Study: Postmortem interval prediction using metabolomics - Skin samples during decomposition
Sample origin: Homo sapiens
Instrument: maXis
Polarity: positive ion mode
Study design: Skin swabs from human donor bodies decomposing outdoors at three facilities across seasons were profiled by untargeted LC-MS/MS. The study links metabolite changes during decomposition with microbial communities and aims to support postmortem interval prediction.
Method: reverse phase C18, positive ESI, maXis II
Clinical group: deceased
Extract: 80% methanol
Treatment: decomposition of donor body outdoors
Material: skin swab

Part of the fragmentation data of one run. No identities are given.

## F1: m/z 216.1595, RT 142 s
    93.069(7)
    102.054(49)
    107.092(7)
    131.964(9)
    137.079(7)
    142.993(4)
    160.995(6)
    163.079(4)
    169.040(5)
    170.104(8)
    170.148(41)
    170.200(5)
    171.092(6)
    178.964(7)
    179.055(5)
    179.109(10)
    186.917(7)
    196.993(6)
    197.085(5)
    197.121(5)
    199.071(7)
    200.166(5)
    216.156(100)

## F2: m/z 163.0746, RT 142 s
    105.034(100)

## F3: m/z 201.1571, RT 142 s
    86.093(15)
    113.048(14)
    121.100(16)
    125.093(10)
    126.094(17)
    141.081(22)
    145.124(19)
    156.077(12)
    176.820(3)
    183.094(15)
    183.135(25)
    184.164(14)
    185.078(8)
    185.116(18)
    201.160(100)

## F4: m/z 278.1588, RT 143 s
    88.037(3)
    90.055(5)
    95.088(4)
    101.032(4)
    101.049(3)
    102.051(4)
    107.081(3)
    111.050(3)
    116.051(4)
    118.048(14)
    139.081(3)
    149.031(5)
    164.112(4)
    184.118(7)
    193.119(3)
    205.085(4)
    213.052(3)
    218.141(4)
    225.060(4)
    228.163(5)
    231.017(4)
    231.064(3)
    243.159(3)
    257.079(3)
    259.120(3)
    259.204(5)
    263.146(3)
    278.161(100)

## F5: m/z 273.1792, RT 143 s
    84.088(5)
    102.051(3)
    104.052(3)
    109.109(4)
    121.038(3)
    123.086(4)
    158.079(4)
    166.124(3)
    173.073(4)
    181.085(6)
    182.162(3)
    191.096(4)
    193.123(3)
    197.067(3)
    198.911(4)
    205.087(4)
    205.106(3)
    211.139(5)
    213.103(4)
    237.083(4)
    237.111(4)
    242.045(3)
    245.082(3)
    254.124(6)
    255.112(4)
    255.177(5)
    256.165(4)
    273.179(100)

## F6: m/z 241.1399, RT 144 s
    98.105(10)
    99.044(12)
    105.038(9)
    111.066(8)
    149.046(10)
    149.093(12)
    153.095(10)
    163.082(11)
    164.067(9)
    164.085(9)
    177.018(10)
    182.188(13)
    183.096(14)
    184.132(10)
    184.177(8)
    195.092(8)
    195.116(9)
    200.156(8)
    204.970(8)
    207.135(9)
    219.053(7)
    222.968(8)
    223.091(17)
    223.134(20)
    235.021(5)
    241.140(100)

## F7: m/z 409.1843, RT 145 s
    95.080(3)
    125.106(3)
    141.091(3)
    157.103(4)
    157.828(4)
    179.113(3)
    182.049(4)
    187.102(3)
    193.090(5)
    206.883(4)
    207.093(3)
    209.065(6)
    209.078(7)
    211.088(3)
    222.079(4)
    223.092(5)
    225.060(4)
    239.100(3)
    273.083(3)
    279.155(3)
    306.129(3)
    339.134(4)
    339.191(3)
    341.116(4)
    355.179(3)
    407.167(7)
    407.184(8)
    409.183(100)

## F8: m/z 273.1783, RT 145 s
    104.077(92)
    105.032(86)
    108.041(53)
    133.928(84)
    165.117(63)
    171.069(45)
    182.098(57)
    196.108(51)
    213.146(59)
    219.084(49)
    219.145(66)
    226.174(63)
    229.098(97)
    230.093(64)
    230.175(46)
    236.100(68)
    237.035(62)
    237.165(59)
    244.154(63)
    245.194(38)
    249.082(67)
    251.026(53)
    255.082(49)
    256.197(100)
    268.063(93)

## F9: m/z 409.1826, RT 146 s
    141.044(7)
    151.037(7)
    157.062(7)
    164.074(7)
    166.045(9)
    167.069(9)
    173.125(13)
    193.071(7)
    202.138(9)
    203.089(8)
    209.079(14)
    211.092(9)
    211.138(9)
    233.074(15)
    235.088(7)
    240.040(8)
    241.126(7)
    243.020(7)
    243.121(8)
    249.068(7)
    267.101(8)
    268.071(10)
    283.125(9)
    285.137(7)
    301.098(8)
    407.172(10)
    407.207(12)
    409.184(100)

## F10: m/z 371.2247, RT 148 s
    133.054(30)
    133.090(100)
    139.072(16)
    153.047(17)
    156.993(23)
    164.038(17)
    170.062(15)
    177.073(24)
    177.113(47)
    182.083(17)
    185.048(22)
    185.114(18)
    221.141(52)
    228.111(19)
    244.999(16)
    260.139(16)
    265.151(20)
    280.091(19)
    283.175(23)
    309.193(16)
    327.220(18)
    328.183(15)
    332.111(15)
    351.193(16)
    352.145(23)
    354.157(16)
    355.158(20)
    369.192(34)

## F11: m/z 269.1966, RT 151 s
    99.044(8)
    109.100(7)
    112.087(23)
    137.060(5)
    151.043(9)
    171.109(7)
    173.131(6)
    175.097(7)
    184.061(5)
    194.158(6)
    196.115(9)
    198.005(9)
    206.168(6)
    207.095(6)
    210.149(7)
    219.043(6)
    229.215(6)
    233.167(8)
    235.180(5)
    241.107(6)
    245.046(9)
    247.084(9)
    250.105(7)
    251.049(6)
    251.166(11)
    253.211(8)
    267.158(9)
    269.194(100)

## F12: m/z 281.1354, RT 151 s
    95.038(9)
    95.079(12)
    105.074(10)
    107.051(8)
    121.098(8)
    181.154(7)
    199.165(8)
    205.136(9)
    207.100(14)
    235.115(8)
    235.159(8)
    237.112(7)
    237.172(8)
    238.191(7)
    240.139(9)
    245.125(9)
    245.152(10)
    245.226(7)
    246.033(8)
    247.246(8)
    252.127(7)
    263.057(11)
    263.120(7)
    263.172(8)
    265.126(30)
    279.081(13)
    279.131(10)
    281.133(100)

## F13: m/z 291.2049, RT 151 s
    101.055(6)
    111.053(5)
    111.068(7)
    135.070(4)
    142.108(6)
    143.092(6)
    155.074(4)
    190.156(4)
    191.122(6)
    199.022(5)
    210.022(5)
    214.145(9)
    217.066(5)
    218.195(5)
    236.121(6)
    237.105(5)
    243.172(5)
    253.143(5)
    254.134(7)
    255.108(5)
    259.079(5)
    259.157(5)
    273.193(7)
    274.180(4)
    274.197(5)
    289.184(12)
    289.210(6)
    291.203(100)

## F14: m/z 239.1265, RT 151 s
    105.014(18)
    105.035(17)
    115.039(13)
    143.065(9)
    163.076(73)
    163.112(19)
    165.081(17)
    177.090(22)
    179.071(7)
    181.099(17)
    197.104(13)
    205.090(15)
    209.111(5)
    210.046(24)
    211.130(16)
    221.171(21)
    222.146(10)
    222.165(14)
    239.123(100)

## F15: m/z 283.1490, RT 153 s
    113.967(2)
    135.115(4)
    160.990(2)
    163.073(3)
    167.105(3)
    171.145(2)
    177.091(3)
    177.172(4)
    185.191(3)
    191.061(2)
    197.015(4)
    197.046(3)
    221.119(2)
    227.212(4)
    246.120(3)
    247.083(3)
    247.129(3)
    249.109(3)
    260.064(2)
    264.133(3)
    265.126(13)
    265.146(11)
    265.200(5)
    265.246(3)
    281.092(4)
    281.139(6)
    281.230(2)
    283.146(100)

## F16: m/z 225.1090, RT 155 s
    90.054(7)
    113.057(2)
    123.078(6)
    137.085(6)
    137.137(4)
    139.032(6)
    142.993(4)
    159.066(4)
    163.057(4)
    164.951(6)
    165.025(2)
    179.109(6)
    179.138(11)
    189.083(5)
    191.144(5)
    207.107(10)
    207.145(8)
    208.121(4)
    208.146(5)
    209.124(12)
    225.109(100)

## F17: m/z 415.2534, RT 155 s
    89.057(80)
    101.069(46)
    105.040(54)
    109.102(41)
    133.083(91)
    154.043(46)
    156.090(54)
    177.108(80)
    188.157(45)
    195.122(38)
    225.113(44)
    228.050(52)
    228.130(40)
    233.074(46)
    235.080(52)
    241.130(69)
    245.077(40)
    258.168(48)
    259.070(49)
    265.147(50)
    299.178(42)
    305.094(39)
    353.146(51)
    377.169(38)
    399.177(46)
    399.247(43)
    413.175(39)
    413.227(100)

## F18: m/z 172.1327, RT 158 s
    109.104(85)
    113.086(31)
    127.102(33)
    153.059(23)
    153.097(30)
    154.103(27)
    155.104(100)
    156.153(23)

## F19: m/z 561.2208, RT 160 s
    174.116(7)
    181.041(7)
    195.099(10)
    213.044(16)
    231.060(11)
    232.012(7)
    232.051(7)
    233.078(10)
    242.140(7)
    248.995(8)
    249.062(26)
    260.099(7)
    286.135(11)
    321.103(8)
    323.160(8)
    333.071(7)
    337.040(7)
    337.099(30)
    338.111(16)
    349.144(7)
    358.074(8)
    365.103(14)
    365.132(7)
    387.134(100)
    389.141(14)
    390.160(8)
    405.146(7)
    431.111(8)

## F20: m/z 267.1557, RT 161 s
    105.032(2)
    107.029(1)
    109.030(1)
    124.086(1)
    155.109(1)
    159.077(1)
    161.077(1)
    162.872(1)
    171.081(1)
    173.083(1)
    175.018(1)
    175.118(1)
    182.056(1)
    187.085(2)
    195.084(1)
    206.096(1)
    207.103(1)
    208.108(1)
    231.105(1)
    231.142(1)
    232.061(1)
    249.110(16)
    249.153(2)
    250.113(2)
    251.136(2)
    259.114(1)
    265.138(1)
    267.155(100)

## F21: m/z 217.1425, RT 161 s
    83.090(17)
    95.050(11)
    97.096(24)
    99.039(21)
    105.032(13)
    107.083(19)
    111.084(10)
    111.121(20)
    151.037(19)
    172.089(14)
    173.108(14)
    183.089(18)
    183.139(14)
    199.071(5)
    199.115(14)
    213.051(5)
    215.031(12)
    217.145(100)

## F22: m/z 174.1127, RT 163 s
    99.079(15)
    103.038(12)
    109.099(15)
    111.083(8)
    119.085(10)
    128.108(11)
    129.095(14)
    147.083(18)
    150.002(9)
    156.087(16)
    171.100(18)
    174.115(100)

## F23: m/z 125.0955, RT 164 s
    81.075(4)
    97.102(25)
    107.085(14)
    125.098(100)

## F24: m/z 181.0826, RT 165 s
    112.980(2)
    117.057(1)
    121.097(2)
    133.099(2)
    135.117(1)
    154.058(2)
    163.111(2)
    164.063(2)
    165.095(3)
    171.062(1)
    181.083(100)

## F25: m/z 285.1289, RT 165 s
    97.091(5)
    116.084(5)
    124.083(5)
    125.097(6)
    157.068(5)
    165.047(5)
    171.104(9)
    171.136(6)
    189.043(5)
    193.173(5)
    197.020(5)
    211.082(4)
    229.116(5)
    231.072(4)
    233.076(6)
    233.101(5)
    241.192(4)
    247.232(7)
    249.158(6)
    257.949(6)
    261.081(4)
    265.254(8)
    266.146(7)
    267.168(8)
    269.172(6)
    283.048(4)
    283.139(19)
    285.131(100)

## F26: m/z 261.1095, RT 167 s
    85.027(2)
    93.069(2)
    118.080(3)
    123.077(3)
    131.035(4)
    142.094(2)
    145.097(5)
    155.095(4)
    163.172(4)
    165.014(3)
    173.117(4)
    179.093(4)
    190.090(2)
    196.168(4)
    203.105(2)
    215.160(3)
    223.170(4)
    225.057(2)
    225.132(4)
    230.153(2)
    233.068(2)
    238.031(1)
    243.086(2)
    243.170(4)
    245.135(13)
    256.887(4)
    261.110(100)

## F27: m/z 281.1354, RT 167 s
    83.076(4)
    111.043(5)
    121.100(4)
    123.033(4)
    124.046(3)
    135.112(4)
    137.004(3)
    139.114(3)
    151.077(3)
    161.112(3)
    165.034(3)
    185.124(4)
    191.091(3)
    209.120(6)
    215.061(4)
    223.093(3)
    225.079(4)
    245.139(8)
    246.112(4)
    246.142(3)
    247.071(3)
    247.242(6)
    251.102(3)
    251.131(3)
    263.143(3)
    265.264(4)
    279.116(5)
    281.137(100)

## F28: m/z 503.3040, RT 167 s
    89.054(24)
    133.043(12)
    133.087(28)
    177.110(51)
    178.118(14)
    189.128(13)
    212.123(13)
    226.153(15)
    227.132(10)
    249.078(11)
    263.100(13)
    263.128(20)
    267.153(16)
    277.026(10)
    283.176(18)
    285.174(10)
    295.118(13)
    326.073(10)
    331.165(11)
    335.069(13)
    353.208(11)
    354.217(11)
    441.086(10)
    447.214(13)
    459.267(15)
    461.178(10)
    501.289(20)
    503.300(100)

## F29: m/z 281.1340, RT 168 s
    86.097(5)
    97.086(5)
    97.102(5)
    99.082(7)
    122.037(4)
    125.103(7)
    131.011(6)
    137.094(4)
    163.101(4)
    165.094(7)
    167.147(5)
    168.113(6)
    183.103(6)
    191.105(4)
    203.091(6)
    205.090(5)
    221.113(4)
    243.118(6)
    245.107(5)
    245.141(7)
    247.137(4)
    247.973(5)
    265.081(5)
    265.128(7)
    265.156(7)
    268.154(4)
    271.097(7)
    281.136(100)

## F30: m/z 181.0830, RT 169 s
    98.956(4)
    122.102(5)
    124.971(5)
    141.057(5)
    144.981(5)
    145.069(5)
    159.929(8)
    159.971(5)
    163.074(3)
    165.085(4)
    171.043(6)
    174.993(2)
    181.086(100)

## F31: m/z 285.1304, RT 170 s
    112.062(6)
    112.088(45)
    113.088(8)
    209.103(3)
    266.132(3)
    267.069(3)
    267.169(4)
    269.122(3)
    283.214(100)
    285.129(20)

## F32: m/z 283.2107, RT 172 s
    95.088(7)
    112.088(23)
    114.090(6)
    116.965(7)
    133.834(7)
    149.141(8)
    159.115(8)
    167.108(8)
    167.974(7)
    181.039(12)
    182.038(6)
    183.096(6)
    187.087(7)
    191.185(6)
    207.089(6)
    207.110(8)
    210.089(6)
    220.127(6)
    225.096(11)
    227.210(8)
    264.172(7)
    265.117(9)
    265.146(9)
    265.253(11)
    267.137(6)
    267.190(6)
    281.133(8)
    283.210(100)

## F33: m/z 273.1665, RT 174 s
    91.053(12)
    107.081(13)
    109.071(12)
    110.060(12)
    133.095(18)
    136.088(13)
    137.081(12)
    153.101(11)
    155.054(11)
    168.147(15)
    173.106(15)
    175.102(13)
    179.108(10)
    197.049(15)
    210.164(12)
    213.105(13)
    227.170(12)
    228.190(9)
    231.113(11)
    236.075(12)
    238.115(15)
    239.108(17)
    239.129(12)
    254.186(11)
    259.139(13)
    267.019(9)
    271.190(9)
    273.167(100)

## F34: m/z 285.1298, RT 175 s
    95.035(7)
    95.078(4)
    101.060(5)
    103.055(5)
    111.054(4)
    112.085(5)
    159.118(4)
    189.124(6)
    196.074(5)
    202.110(4)
    202.142(6)
    211.102(4)
    215.132(5)
    223.072(5)
    249.146(9)
    251.062(6)
    254.061(4)
    265.153(4)
    265.223(5)
    266.116(6)
    266.263(4)
    267.186(4)
    269.172(4)
    277.087(4)
    283.110(18)
    283.160(9)
    283.181(9)
    285.130(100)

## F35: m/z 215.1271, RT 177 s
    91.054(28)
    93.063(13)
    95.053(22)
    97.103(31)
    99.051(27)
    109.104(13)
    127.111(12)
    133.100(14)
    143.076(12)
    152.113(14)
    153.062(13)
    168.100(13)
    172.127(17)
    179.092(27)
    180.112(7)
    185.023(17)
    189.113(28)
    192.980(8)
    196.145(41)
    197.113(100)
    198.108(9)
    198.138(12)

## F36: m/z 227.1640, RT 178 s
    91.057(4)
    95.080(4)
    99.045(8)
    99.081(6)
    109.074(4)
    109.102(43)
    111.066(4)
    123.075(7)
    127.058(5)
    127.111(94)
    128.108(5)
    141.088(10)
    149.132(7)
    151.086(4)
    151.111(14)
    152.119(6)
    167.141(13)
    169.124(5)
    175.001(4)
    191.130(7)
    191.154(7)
    209.006(4)
    209.086(4)
    209.154(100)
    210.142(6)
    211.073(4)
    211.101(6)
    227.161(61)

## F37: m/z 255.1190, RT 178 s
    81.034(6)
    84.034(6)
    98.057(6)
    125.098(8)
    163.083(6)
    165.060(7)
    167.060(6)
    170.069(5)
    181.142(6)
    195.058(6)
    196.088(6)
    197.099(4)
    197.138(6)
    213.090(6)
    215.042(5)
    221.116(6)
    221.182(5)
    223.062(12)
    223.096(8)
    227.135(5)
    229.073(6)
    233.045(7)
    233.076(7)
    236.129(16)
    237.151(5)
    237.218(7)
    251.052(5)
    255.119(100)

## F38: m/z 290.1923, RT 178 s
    102.093(31)
    118.086(22)
    125.099(27)
    140.092(25)
    149.061(34)
    152.926(23)
    165.125(29)
    172.131(23)
    181.085(35)
    185.084(23)
    189.051(22)
    193.007(38)
    200.983(26)
    212.164(43)
    214.145(37)
    215.021(23)
    227.149(39)
    228.177(42)
    229.120(34)
    242.213(59)
    253.153(44)
    255.125(43)
    261.094(25)
    272.072(27)
    288.174(42)
    288.196(26)
    288.218(45)
    290.194(100)

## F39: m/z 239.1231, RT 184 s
    95.087(17)
    100.067(25)
    105.038(28)
    123.103(18)
    124.990(27)
    125.075(15)
    133.056(15)
    133.083(21)
    153.085(28)
    159.085(10)
    161.137(13)
    163.076(100)
    163.124(40)
    164.041(20)
    167.113(21)
    174.140(28)
    175.113(38)
    179.090(19)
    185.129(14)
    192.076(17)
    194.117(32)
    202.085(23)
    203.105(20)
    221.116(19)

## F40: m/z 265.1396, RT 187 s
    96.047(1)
    99.046(2)
    147.082(2)
    152.112(2)
    155.105(3)
    166.128(1)
    173.062(3)
    178.073(2)
    190.066(2)
    191.079(2)
    199.134(1)
    205.084(3)
    217.070(1)
    217.967(2)
    218.094(1)
    229.102(2)
    229.138(4)
    230.151(2)
    231.149(3)
    246.130(2)
    247.067(2)
    247.094(2)
    248.163(2)
    249.112(3)
    249.157(3)
    260.024(1)
    263.091(1)
    265.138(100)

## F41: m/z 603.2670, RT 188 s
    181.047(5)
    185.083(4)
    191.062(4)
    207.078(4)
    227.059(15)
    245.031(3)
    245.068(18)
    255.092(9)
    262.116(3)
    263.077(16)
    263.117(5)
    265.136(4)
    267.153(4)
    291.119(6)
    337.105(4)
    365.133(4)
    366.142(5)
    395.213(5)
    415.160(100)
    416.150(9)
    416.173(13)
    433.169(6)
    601.293(4)
    601.334(4)

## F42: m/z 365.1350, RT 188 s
    133.086(2)
    134.093(3)
    137.043(2)
    172.087(2)
    173.099(2)
    173.131(2)
    173.146(2)
    186.063(2)
    200.072(2)
    203.111(3)
    223.074(2)
    237.151(2)
    243.096(2)
    244.068(4)
    261.133(2)
    285.064(2)
    291.187(5)
    309.167(2)
    309.200(5)
    327.100(2)
    331.188(3)
    348.140(5)
    349.142(2)
    349.205(2)
    363.159(3)
    363.209(3)
    363.262(3)
    365.134(100)

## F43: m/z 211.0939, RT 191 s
    81.033(4)
    91.051(6)
    94.069(4)
    105.032(20)
    107.040(3)
    109.067(4)
    112.047(7)
    119.149(6)
    125.095(4)
    134.102(5)
    135.116(4)
    136.116(5)
    149.062(22)
    150.058(4)
    156.084(6)
    157.077(4)
    160.994(5)
    164.117(7)
    167.060(5)
    174.071(6)
    174.103(11)
    175.076(4)
    175.103(4)
    182.132(6)
    192.114(6)
    193.043(4)
    195.118(4)
    211.093(100)

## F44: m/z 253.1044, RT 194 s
    86.091(74)
    128.087(79)
    136.086(65)
    149.056(72)
    153.089(68)
    155.045(36)
    161.085(53)
    163.111(64)
    171.087(59)
    173.092(56)
    175.103(68)
    175.146(18)
    179.048(66)
    183.040(100)
    201.956(71)
    211.103(54)
    219.182(33)
    221.125(88)
    225.095(40)
    229.062(52)
    229.078(56)
    231.067(53)
    234.058(55)
    235.060(75)
    235.138(61)
    235.193(44)
    237.095(26)
    247.081(86)

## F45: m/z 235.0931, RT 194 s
    105.099(1)
    154.158(1)
    163.087(1)
    195.100(1)
    219.066(2)
    219.139(1)
    229.074(1)
    231.099(2)
    233.045(1)
    233.085(2)
    233.227(1)
    235.091(100)

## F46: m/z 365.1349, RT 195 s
    104.983(2)
    107.044(2)
    136.068(2)
    137.043(2)
    167.110(2)
    170.038(2)
    172.126(2)
    177.119(2)
    191.110(2)
    192.037(2)
    194.028(2)
    194.119(2)
    195.054(2)
    195.101(7)
    237.103(2)
    247.060(2)
    247.098(4)
    248.103(2)
    273.156(2)
    284.940(2)
    345.165(3)
    347.141(2)
    347.185(3)
    349.196(2)
    363.147(5)
    363.178(5)
    363.223(2)
    365.131(100)

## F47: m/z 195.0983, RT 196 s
    140.055(99)
    166.086(60)
    178.097(100)
    179.071(63)

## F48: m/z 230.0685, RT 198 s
    88.026(9)
    88.043(12)
    105.033(100)
    106.038(15)
    109.059(10)
    109.092(10)
    119.002(10)
    145.019(8)
    149.057(35)
    150.049(18)
    151.065(17)
    152.093(9)
    160.987(17)
    161.995(9)
    165.069(8)
    179.002(17)
    180.012(8)
    181.005(13)
    181.041(9)
    197.006(20)
    207.059(21)
    212.100(74)
    212.146(13)
    214.978(14)
    215.023(82)
    215.108(9)
    225.075(10)
    230.071(38)

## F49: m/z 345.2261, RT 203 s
    95.084(4)
    99.080(6)
    105.036(4)
    109.099(9)
    119.080(3)
    130.127(4)
    137.062(3)
    155.077(6)
    155.107(24)
    156.097(3)
    163.074(25)
    164.081(13)
    172.132(7)
    173.116(100)
    174.117(6)
    175.120(4)
    184.130(4)
    193.123(3)
    210.158(3)
    227.128(6)
    228.160(3)
    293.214(5)
    328.182(3)
    328.219(8)
    328.244(7)
    343.142(4)
    343.268(7)

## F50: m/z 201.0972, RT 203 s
    91.059(14)
    93.076(14)
    95.081(54)
    96.088(20)
    109.104(36)
    110.069(19)
    111.045(19)
    111.080(19)
    113.100(20)
    119.081(13)
    127.116(11)
    129.044(22)
    137.094(100)
    138.107(13)
    141.091(23)
    147.065(17)
    155.105(84)
    165.088(39)
    166.098(18)
    168.097(11)
    169.095(13)
    182.097(14)
    183.102(93)
    183.132(23)
    183.142(25)
    184.106(16)
    185.102(12)
    199.055(11)

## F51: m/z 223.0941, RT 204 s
    94.011(7)
    95.089(8)
    97.066(7)
    107.081(2)
    110.102(4)
    113.059(6)
    121.068(6)
    123.107(6)
    137.058(6)
    138.083(5)
    139.099(6)
    147.085(5)
    149.072(6)
    159.087(6)
    163.126(7)
    199.044(4)
    200.972(3)
    205.085(4)
    205.136(7)
    207.134(2)
    221.107(4)
    223.091(100)
